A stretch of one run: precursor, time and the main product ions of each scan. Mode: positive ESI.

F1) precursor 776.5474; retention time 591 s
101.0944 | 796
117.0899 | 1000
157.1216 | 892
175.1313 | 923
233.1745 | 768
467.3072 | 861
496.3297 | 811
505.3307 | 943
525.3533 | 838
679.4594 | 857

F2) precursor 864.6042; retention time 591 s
101.0703 | 121
175.1348 | 156
255.2338 | 166
860.2403 | 159
860.5858 | 185
860.9091 | 207
861.5881 | 143
862.1199 | 182
862.6151 | 292
864.5995 | 1000

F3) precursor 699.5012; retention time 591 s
385.2344 | 316
401.2278 | 633
417.2408 | 728
418.2337 | 350
675.9528 | 394
696.5008 | 617
696.9748 | 361
697.0065 | 339
697.4763 | 455
697.5392 | 1000

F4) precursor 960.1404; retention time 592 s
87.0432 | 97
563.3784 | 57
621.4169 | 57
737.5007 | 54
936.6468 | 55
937.1425 | 53
957.1713 | 254
957.6664 | 312
958.1835 | 567
960.1440 | 1000

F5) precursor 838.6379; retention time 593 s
505.3415 | 39
783.5356 | 99
783.8755 | 125
784.2068 | 67
784.5500 | 52
795.5347 | 44
835.5759 | 40
836.0766 | 39
836.5837 | 50
838.6381 | 1000

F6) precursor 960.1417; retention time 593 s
87.0434 | 89
175.1325 | 41
563.3735 | 46
679.4599 | 60
936.6326 | 51
937.1379 | 73
957.1640 | 194
957.6692 | 239
958.1844 | 395
960.1446 | 1000

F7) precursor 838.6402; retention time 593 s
389.2537 | 49
438.2886 | 47
496.3300 | 54
783.5475 | 115
783.8766 | 171
784.2043 | 96
784.5332 | 57
835.5707 | 59
836.5829 | 81
838.6393 | 1000

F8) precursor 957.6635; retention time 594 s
87.0424 | 419
505.3343 | 195
563.3771 | 209
679.4565 | 208
737.4943 | 209
795.5410 | 207
936.6234 | 194
937.1319 | 321
955.7000 | 221
957.6653 | 1000

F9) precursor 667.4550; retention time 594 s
99.0792 | 69
117.0880 | 112
186.1218 | 67
305.8715 | 82
306.2087 | 66
365.1324 | 96
385.2300 | 63
664.4778 | 73
665.4739 | 104
667.4549 | 1000

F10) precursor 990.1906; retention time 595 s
99.0784 | 37
117.0906 | 70
215.1423 | 46
959.6727 | 38
986.1940 | 57
986.7020 | 56
987.2084 | 200
987.7109 | 107
988.6781 | 271
990.1917 | 1000

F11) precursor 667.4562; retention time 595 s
87.0427 | 42
99.0788 | 45
117.0899 | 78
233.1731 | 39
267.1768 | 47
325.2047 | 51
365.1338 | 42
387.2527 | 37
665.8115 | 43
667.4541 | 1000

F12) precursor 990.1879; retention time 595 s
81.0284 | 39
389.2490 | 36
679.4582 | 32
853.5756 | 32
986.6962 | 45
987.2101 | 148
987.7133 | 112
988.2115 | 114
988.6737 | 318
990.1917 | 1000

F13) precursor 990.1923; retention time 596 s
87.0432 | 29
117.0920 | 34
563.3680 | 27
679.4547 | 35
795.5250 | 24
987.2136 | 102
987.7109 | 143
988.2095 | 93
988.6748 | 272
990.1880 | 1000

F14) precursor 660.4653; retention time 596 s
115.0758 | 218
117.0894 | 277
244.1626 | 309
361.2361 | 216
657.4427 | 532
657.5105 | 323
657.7739 | 1000
658.1023 | 302
658.4531 | 316
658.5097 | 271

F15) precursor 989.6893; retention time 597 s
117.0900 | 56
175.1308 | 22
233.1722 | 27
621.4174 | 33
737.4993 | 35
986.2072 | 38
986.7006 | 64
987.2122 | 180
987.7104 | 234
989.6888 | 1000

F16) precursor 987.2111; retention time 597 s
175.1346 | 165
389.2527 | 141
621.4213 | 139
679.4674 | 190
737.5039 | 147
738.5076 | 190
795.5613 | 167
853.5807 | 142
911.6180 | 146
987.2100 | 1000

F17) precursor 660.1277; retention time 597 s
117.0906 | 380
267.1776 | 309
273.1920 | 378
409.2668 | 258
505.3393 | 282
657.4409 | 1000
657.5406 | 410
657.7746 | 734
658.4551 | 303
658.5071 | 410

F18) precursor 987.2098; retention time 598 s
115.0763 | 96
117.0911 | 157
233.1733 | 176
621.4243 | 180
679.4571 | 142
737.5051 | 174
795.5484 | 172
853.5861 | 156
984.7311 | 137
987.2118 | 1000

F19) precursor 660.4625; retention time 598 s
99.0791 | 348
117.0893 | 544
175.1262 | 343
657.4378 | 1000
657.5031 | 417
657.5403 | 351
657.7745 | 686
658.1110 | 698
658.4501 | 361
660.4671 | 338

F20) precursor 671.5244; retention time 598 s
387.2489 | 172
388.2514 | 54
667.4514 | 78
667.7898 | 990
668.1245 | 1000
668.4611 | 455
668.7944 | 143
669.4348 | 94
669.9416 | 72
671.5220 | 294

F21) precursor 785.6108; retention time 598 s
438.2917 | 27
496.3302 | 27
525.3533 | 28
782.2230 | 117
782.5645 | 47
782.8920 | 60
783.1841 | 36
783.5421 | 805
783.8761 | 1000
785.6122 | 146

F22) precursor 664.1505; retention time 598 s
81.0300 | 832
117.0889 | 1000
247.8322 | 427
267.1765 | 470
305.8719 | 602
306.2058 | 415
438.2890 | 453
447.2940 | 561
496.3311 | 487
621.4278 | 492

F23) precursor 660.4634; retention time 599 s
117.0915 | 643
157.1228 | 558
175.1313 | 488
233.1738 | 594
247.8293 | 540
267.1726 | 458
409.2712 | 670
505.3273 | 485
657.4443 | 1000
657.7743 | 839

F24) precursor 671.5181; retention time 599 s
387.2516 | 104
388.2573 | 42
667.4597 | 108
667.7908 | 1000
668.1263 | 955
668.4606 | 558
668.7906 | 147
669.1254 | 60
669.4467 | 68
671.5220 | 203

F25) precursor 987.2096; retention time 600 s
117.0897 | 154
505.3366 | 156
563.3713 | 176
621.4162 | 173
679.4591 | 187
737.5123 | 182
738.5059 | 118
795.5391 | 161
853.5858 | 133
987.2062 | 1000

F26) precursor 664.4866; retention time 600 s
81.0300 | 726
117.0904 | 861
175.1337 | 655
215.1425 | 526
389.2518 | 653
409.2673 | 602
447.2942 | 1000
505.3299 | 617
563.3784 | 544
621.4214 | 699

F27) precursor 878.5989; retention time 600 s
99.0811 | 71
157.1247 | 139
856.0951 | 87
856.6044 | 81
874.1058 | 128
874.5982 | 96
875.1055 | 129
876.1173 | 265
876.6227 | 233
878.5968 | 1000

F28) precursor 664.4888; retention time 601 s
81.0303 | 916
87.0422 | 846
117.0905 | 1000
186.1238 | 945
305.8764 | 759
389.2512 | 903
447.2953 | 699
505.3336 | 811
563.3813 | 828
621.4171 | 886

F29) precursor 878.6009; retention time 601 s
337.1040 | 67
855.6019 | 78
856.1306 | 70
874.1178 | 124
874.6082 | 115
875.0992 | 116
875.6006 | 88
876.1097 | 258
876.6196 | 267
878.6029 | 1000

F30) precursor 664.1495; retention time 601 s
117.0890 | 1000
175.1332 | 676
186.1245 | 627
244.1650 | 562
247.8297 | 743
267.1776 | 641
325.2180 | 665
447.2918 | 704
505.3373 | 639
563.3802 | 811

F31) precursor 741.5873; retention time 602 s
337.1020 | 45
403.2484 | 41
667.7999 | 49
738.5160 | 60
738.5648 | 43
738.6153 | 49
739.4724 | 46
739.5161 | 57
739.5582 | 94
741.5856 | 1000

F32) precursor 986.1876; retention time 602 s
87.0428 | 582
117.0917 | 417
447.2935 | 453
621.4199 | 470
679.4581 | 549
737.4980 | 405
795.5405 | 484
853.5866 | 399
911.6287 | 434
986.1843 | 1000

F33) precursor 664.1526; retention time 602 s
117.0899 | 834
186.1237 | 530
233.1714 | 530
267.1779 | 720
389.2519 | 895
438.2919 | 619
447.2930 | 1000
505.3385 | 783
563.3748 | 723
621.4175 | 731

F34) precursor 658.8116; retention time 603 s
87.0422 | 476
117.0899 | 778
186.1222 | 491
244.1669 | 501
247.8295 | 1000
267.1793 | 629
389.2528 | 494
438.2924 | 620
467.3091 | 655
467.8076 | 476

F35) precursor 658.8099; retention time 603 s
99.0785 | 583
117.0899 | 632
247.8300 | 1000
248.1642 | 585
267.1772 | 572
273.1861 | 470
317.1733 | 622
409.2711 | 522
447.2963 | 680
505.3319 | 483

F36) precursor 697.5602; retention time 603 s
87.0475 | 55
99.0784 | 43
186.1081 | 66
311.2977 | 61
383.2167 | 65
411.2502 | 72
417.2603 | 53
694.4531 | 48
695.5196 | 219
697.5592 | 1000

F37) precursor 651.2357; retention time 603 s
117.0923 | 53
215.1436 | 52
337.1051 | 1000
338.1060 | 242
647.4433 | 51
648.1063 | 111
648.4371 | 145
648.7776 | 49
649.1069 | 39
649.4260 | 46

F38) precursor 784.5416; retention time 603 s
409.2704 | 121
447.2928 | 106
467.3065 | 141
496.3280 | 115
781.5839 | 110
781.8902 | 324
782.2251 | 368
782.5567 | 305
782.8942 | 166
784.5431 | 1000

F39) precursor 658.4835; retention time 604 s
99.0799 | 702
175.1328 | 654
247.8317 | 929
317.1729 | 868
380.2470 | 770
409.2684 | 725
438.2897 | 735
447.2935 | 741
496.3277 | 868
563.3778 | 1000

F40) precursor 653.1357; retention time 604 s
166.1308 | 48
183.1029 | 38
186.1240 | 80
233.1741 | 28
317.1738 | 37
337.1046 | 1000
338.1092 | 163
339.1118 | 29
651.4748 | 44
651.5230 | 38

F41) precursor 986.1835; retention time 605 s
87.0438 | 355
447.2930 | 322
505.3343 | 329
679.4623 | 436
737.5025 | 517
738.5096 | 319
795.5398 | 544
853.5812 | 367
966.1612 | 410
986.1913 | 1000

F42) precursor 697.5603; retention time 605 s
87.0428 | 28
101.0740 | 29
385.2220 | 39
469.3527 | 29
635.5038 | 30
667.7913 | 30
695.4926 | 60
695.5751 | 33
695.6193 | 33
697.5610 | 1000

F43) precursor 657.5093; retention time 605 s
267.1760 | 528
302.2097 | 342
317.1718 | 488
389.2489 | 337
438.2890 | 389
447.2909 | 465
505.3351 | 342
654.5369 | 521
655.5269 | 330
657.5092 | 1000

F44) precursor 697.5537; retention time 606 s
337.1027 | 39
383.2181 | 41
389.2280 | 32
417.2553 | 38
469.3588 | 27
676.7775 | 38
694.4305 | 24
695.5331 | 101
695.9666 | 94
697.5603 | 1000

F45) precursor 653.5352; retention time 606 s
117.0906 | 39
157.1223 | 37
317.1695 | 80
337.1047 | 1000
338.1067 | 196
339.1079 | 34
505.3402 | 34
651.4485 | 29
651.5195 | 36
653.5357 | 288

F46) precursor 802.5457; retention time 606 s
87.0420 | 214
175.1323 | 135
783.5519 | 159
783.8821 | 164
795.5420 | 120
799.5690 | 220
799.6202 | 142
800.5558 | 431
800.8856 | 338
802.5432 | 1000

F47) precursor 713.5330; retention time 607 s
401.2281 | 1000
402.2312 | 198
667.4641 | 100
667.7947 | 111
710.8148 | 243
711.1514 | 181
711.4752 | 122
711.5202 | 117
711.5517 | 149
713.5336 | 990

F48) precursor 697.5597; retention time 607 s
87.0435 | 58
101.0678 | 38
389.2309 | 48
694.9727 | 34
695.2569 | 33
695.4657 | 32
695.5397 | 113
695.9809 | 33
696.0314 | 33
697.5587 | 1000

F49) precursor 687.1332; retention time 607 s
403.2410 | 190
667.4438 | 92
667.7887 | 225
668.4636 | 104
684.4736 | 150
684.5193 | 95
684.5551 | 92
684.8130 | 120
685.4352 | 1000
687.1322 | 698

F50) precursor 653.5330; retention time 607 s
81.0307 | 38
108.0843 | 54
137.1043 | 42
317.1727 | 52
337.0381 | 40
337.1045 | 1000
338.1093 | 166
651.4642 | 46
651.9600 | 46
653.5341 | 277

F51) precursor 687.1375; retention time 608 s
81.0293 | 91
101.0694 | 82
667.4609 | 117
667.7892 | 87
668.1183 | 83
684.4788 | 138
685.1498 | 101
685.3577 | 81
685.4371 | 1000
687.1382 | 731

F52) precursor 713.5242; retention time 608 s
117.0886 | 109
401.2271 | 1000
402.2359 | 129
403.2424 | 99
429.2894 | 121
710.5578 | 87
710.8054 | 291
711.1330 | 169
711.4854 | 171
711.5676 | 293

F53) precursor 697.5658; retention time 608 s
117.0926 | 41
337.1045 | 41
383.2236 | 36
385.2395 | 35
526.6039 | 37
695.2263 | 53
695.4297 | 55
695.5068 | 111
695.9854 | 81
697.5566 | 1000

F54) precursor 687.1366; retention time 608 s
117.0902 | 88
186.1258 | 84
247.8317 | 105
505.3388 | 69
684.4662 | 103
685.1231 | 80
685.3764 | 84
685.4364 | 870
685.5377 | 97
687.1368 | 1000

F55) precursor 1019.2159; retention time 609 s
87.0447 | 92
989.6720 | 136
990.1829 | 126
1015.2209 | 115
1015.7122 | 108
1016.2216 | 131
1016.7479 | 115
1017.2297 | 121
1017.7133 | 380
1019.2101 | 1000

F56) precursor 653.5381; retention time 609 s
175.1343 | 25
195.1475 | 24
317.1736 | 75
337.1039 | 1000
338.1091 | 130
447.2923 | 23
563.3731 | 31
651.5035 | 40
651.9620 | 45
653.5356 | 327

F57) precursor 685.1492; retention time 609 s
81.0291 | 627
99.0784 | 701
186.1234 | 861
267.1732 | 1000
366.1435 | 540
447.2939 | 577
554.3696 | 525
621.4101 | 496
679.4692 | 606
683.5095 | 627

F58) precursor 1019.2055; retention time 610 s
117.0885 | 72
233.1755 | 51
1015.2029 | 130
1015.7070 | 125
1016.2258 | 250
1016.7272 | 120
1017.0223 | 55
1017.2368 | 106
1017.6946 | 842
1019.2098 | 1000

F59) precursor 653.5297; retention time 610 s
117.0892 | 32
137.1086 | 21
317.1650 | 40
337.1046 | 1000
338.1080 | 206
369.2378 | 23
651.4550 | 27
651.4878 | 39
651.6947 | 24
653.5291 | 371

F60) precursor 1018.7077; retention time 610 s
87.0415 | 34
175.1388 | 39
186.1245 | 54
389.2599 | 45
679.4629 | 36
1015.2139 | 113
1015.7175 | 120
1016.2308 | 143
1016.7389 | 191
1018.7076 | 1000

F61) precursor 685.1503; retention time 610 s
117.0911 | 816
175.1360 | 875
305.8760 | 733
313.1985 | 625
325.2187 | 725
447.2919 | 742
505.3316 | 1000
677.4303 | 633
681.5558 | 575
683.4216 | 650

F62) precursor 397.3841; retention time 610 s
111.1196 | 150
135.1137 | 178
147.1126 | 243
161.1340 | 229
162.1445 | 168
189.1690 | 168
217.1882 | 140
337.1043 | 164
338.1125 | 234
397.3867 | 1000

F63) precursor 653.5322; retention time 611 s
101.0952 | 21
137.0985 | 24
337.1046 | 1000
338.1089 | 191
339.1104 | 53
586.5033 | 20
650.4840 | 22
651.4556 | 25
651.5209 | 19
653.5298 | 404

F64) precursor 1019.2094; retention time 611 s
175.1303 | 26
994.6701 | 26
1015.2300 | 38
1015.7151 | 124
1016.1023 | 25
1016.2144 | 235
1016.7288 | 201
1017.2305 | 126
1017.6873 | 400
1019.2052 | 1000

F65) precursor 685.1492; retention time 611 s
117.0906 | 478
247.8314 | 594
331.2273 | 533
398.2704 | 511
403.2448 | 522
545.3640 | 500
621.4275 | 572
681.5430 | 750
683.5022 | 1000
685.1390 | 695

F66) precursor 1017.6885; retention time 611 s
87.0429 | 167
117.0881 | 107
447.2944 | 140
994.6766 | 102
995.1794 | 88
995.6846 | 79
1015.1966 | 282
1015.2524 | 77
1015.6948 | 195
1017.6910 | 1000

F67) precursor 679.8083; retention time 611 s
117.0893 | 51
337.1021 | 378
338.1092 | 81
365.1347 | 1000
366.1397 | 168
496.3331 | 49
676.7881 | 126
677.1212 | 143
677.4044 | 161
677.4687 | 95

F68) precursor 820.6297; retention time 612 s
99.0447 | 56
101.0694 | 61
816.0510 | 71
816.5773 | 97
817.0558 | 82
817.5309 | 111
817.5681 | 126
818.6000 | 132
818.6728 | 60
820.6276 | 1000

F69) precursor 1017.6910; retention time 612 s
99.0798 | 65
233.1762 | 70
795.5310 | 67
853.5837 | 55
994.6879 | 49
995.6634 | 54
1013.7384 | 75
1015.2043 | 257
1015.7114 | 242
1017.6915 | 1000

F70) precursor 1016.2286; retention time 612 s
87.0425 | 490
175.1354 | 250
621.4109 | 144
679.4540 | 174
737.4860 | 131
795.5340 | 135
995.1809 | 172
995.7068 | 146
1013.7535 | 135
1016.2170 | 1000

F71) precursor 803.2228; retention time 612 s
87.0418 | 171
263.2545 | 100
679.4648 | 123
799.6215 | 168
800.5502 | 183
800.6326 | 108
800.8865 | 183
801.2267 | 222
801.5775 | 164
803.2174 | 1000

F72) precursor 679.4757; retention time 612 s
305.8737 | 63
337.1056 | 515
338.1042 | 66
365.1380 | 1000
366.1374 | 217
371.2401 | 46
676.7923 | 122
677.1250 | 219
677.4146 | 207
677.5134 | 47

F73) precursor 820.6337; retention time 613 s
166.1333 | 42
244.1647 | 50
539.3751 | 38
816.5646 | 125
817.0783 | 35
817.5833 | 70
817.6331 | 33
818.2213 | 74
818.5872 | 52
820.6283 | 1000

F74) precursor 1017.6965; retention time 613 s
87.0448 | 212
203.1265 | 77
563.3794 | 96
679.4681 | 67
737.5168 | 77
995.1878 | 122
995.6970 | 86
1015.2133 | 222
1015.7086 | 127
1017.6943 | 1000

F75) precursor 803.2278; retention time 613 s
87.0440 | 201
117.0912 | 125
799.5550 | 86
799.6233 | 202
800.5496 | 182
800.6206 | 130
800.8897 | 287
801.2258 | 306
801.5671 | 278
803.2251 | 1000

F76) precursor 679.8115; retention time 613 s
117.0904 | 86
337.1057 | 430
338.1055 | 68
365.1371 | 1000
366.1411 | 202
676.7948 | 102
677.1254 | 73
677.4164 | 132
677.4516 | 149
677.7902 | 61

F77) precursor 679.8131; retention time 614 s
99.0795 | 51
117.0915 | 50
175.1349 | 72
337.1059 | 443
338.1047 | 63
365.1367 | 1000
366.1418 | 151
676.7754 | 77
677.1288 | 145
677.4107 | 171

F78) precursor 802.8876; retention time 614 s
87.0428 | 70
117.0881 | 76
445.2776 | 75
799.5800 | 75
799.6292 | 97
800.5559 | 200
800.6213 | 110
800.8842 | 105
801.2252 | 233
802.8813 | 1000

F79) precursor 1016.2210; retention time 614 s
87.0420 | 461
233.1723 | 156
447.2983 | 176
621.4213 | 177
679.4556 | 204
795.5494 | 222
853.5986 | 167
995.6813 | 198
1013.7280 | 140
1016.2128 | 1000

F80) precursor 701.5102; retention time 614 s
419.2527 | 516
420.2591 | 124
697.5701 | 75
698.4487 | 262
698.5703 | 216
698.9655 | 220
699.4716 | 280
699.5649 | 133
699.9747 | 158
701.5128 | 1000

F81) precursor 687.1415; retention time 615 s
87.0431 | 34
117.0901 | 62
247.8326 | 26
325.2207 | 25
447.2947 | 26
679.4692 | 31
684.8104 | 26
685.1491 | 41
685.4404 | 452
687.1405 | 1000

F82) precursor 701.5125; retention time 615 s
403.2466 | 58
419.2549 | 319
420.2618 | 103
698.4632 | 114
698.5696 | 133
698.9609 | 167
699.4682 | 192
699.5698 | 66
699.9765 | 114
701.5129 | 1000

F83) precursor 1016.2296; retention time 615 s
87.0421 | 359
117.0907 | 229
621.4301 | 280
679.4640 | 303
680.4728 | 244
701.5129 | 239
737.5018 | 209
795.5505 | 237
995.1824 | 289
1016.2324 | 1000

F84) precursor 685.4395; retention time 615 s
99.0788 | 11
117.0907 | 22
157.1229 | 11
186.1255 | 20
247.8326 | 14
325.2234 | 12
389.2510 | 12
563.3799 | 13
679.4675 | 24
685.4387 | 1000

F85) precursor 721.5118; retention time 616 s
439.2002 | 56
495.2674 | 92
551.3340 | 92
607.3958 | 51
663.4575 | 144
664.4597 | 49
675.4897 | 56
685.4395 | 1000
686.4413 | 122
721.5120 | 188

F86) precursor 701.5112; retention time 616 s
401.2415 | 58
419.2570 | 262
420.2572 | 74
698.4610 | 118
698.5325 | 72
698.9637 | 166
699.4770 | 240
699.5579 | 79
699.9862 | 260
701.5118 | 1000

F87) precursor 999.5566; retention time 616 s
87.0444 | 13
337.0359 | 15
337.1061 | 1000
338.1086 | 191
339.1061 | 36
685.3788 | 15
685.4387 | 151
686.4470 | 92
687.4467 | 16
995.6636 | 13

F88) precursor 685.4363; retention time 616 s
117.0896 | 9
175.1325 | 7
215.1463 | 7
244.1650 | 7
267.1779 | 9
447.2954 | 8
621.4181 | 7
665.4609 | 9
679.4583 | 6
685.4362 | 1000

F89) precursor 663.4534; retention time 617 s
327.0789 | 221
383.1408 | 322
439.2013 | 342
495.2659 | 739
496.2697 | 213
551.3300 | 433
552.3293 | 174
607.3930 | 342
608.3943 | 120
663.4550 | 1000

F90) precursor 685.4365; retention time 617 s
117.0906 | 9
175.1330 | 6
233.1754 | 5
244.1664 | 6
247.8284 | 7
273.1878 | 6
325.2176 | 8
563.3823 | 5
665.4609 | 9
685.4370 | 1000

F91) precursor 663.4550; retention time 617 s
327.0781 | 234
383.1422 | 255
439.2025 | 515
440.2077 | 155
495.2673 | 781
496.2715 | 261
551.3294 | 554
552.3306 | 242
607.3937 | 459
663.4563 | 1000

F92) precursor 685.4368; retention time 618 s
87.0431 | 10
99.0787 | 7
117.0906 | 11
267.1756 | 9
305.8735 | 8
306.2075 | 6
438.2888 | 7
447.2915 | 7
679.4639 | 10
685.4361 | 1000

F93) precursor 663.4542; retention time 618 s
327.0785 | 294
383.1404 | 429
439.2039 | 523
440.2054 | 187
495.2675 | 850
496.2680 | 242
551.3331 | 517
607.3902 | 454
608.3961 | 157
663.4559 | 1000

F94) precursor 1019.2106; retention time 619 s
621.4191 | 20
679.4584 | 22
995.1749 | 21
1015.2120 | 37
1015.7142 | 53
1016.2348 | 86
1016.7349 | 117
1017.2402 | 68
1017.6880 | 214
1019.2107 | 1000

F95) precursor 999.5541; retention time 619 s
117.0888 | 13
337.1044 | 1000
338.1080 | 158
339.1122 | 26
685.4371 | 122
686.4395 | 67
687.4424 | 20
996.7038 | 12
999.5633 | 21

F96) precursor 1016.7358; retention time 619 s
87.0426 | 228
505.3329 | 140
621.4212 | 164
679.4559 | 179
737.5065 | 154
795.5474 | 168
911.6262 | 140
1013.7720 | 155
1015.2189 | 244
1016.7313 | 1000

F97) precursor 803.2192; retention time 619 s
99.0796 | 51
313.1968 | 48
447.2970 | 44
737.5073 | 49
795.5396 | 55
800.5562 | 66
800.8954 | 120
801.2357 | 225
801.5788 | 210
803.2225 | 1000

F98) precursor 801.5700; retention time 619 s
87.0421 | 262
117.0899 | 287
409.2715 | 253
447.2970 | 190
621.4257 | 325
679.4664 | 227
737.5015 | 190
795.5471 | 228
799.5763 | 258
801.5714 | 1000

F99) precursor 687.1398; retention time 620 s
117.0907 | 29
175.1320 | 21
244.1671 | 20
247.8309 | 29
267.1773 | 21
621.4259 | 21
679.4681 | 24
685.1551 | 46
685.4377 | 1000
687.1404 | 938

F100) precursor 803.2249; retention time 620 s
99.0798 | 62
117.0905 | 78
175.1322 | 67
737.5034 | 36
800.2573 | 42
800.5654 | 65
800.8950 | 69
801.2460 | 117
801.5710 | 241
803.2269 | 1000

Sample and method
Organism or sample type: Homo sapiens
Mass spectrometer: maXis
Material: feces
Project: Danone fermentation study
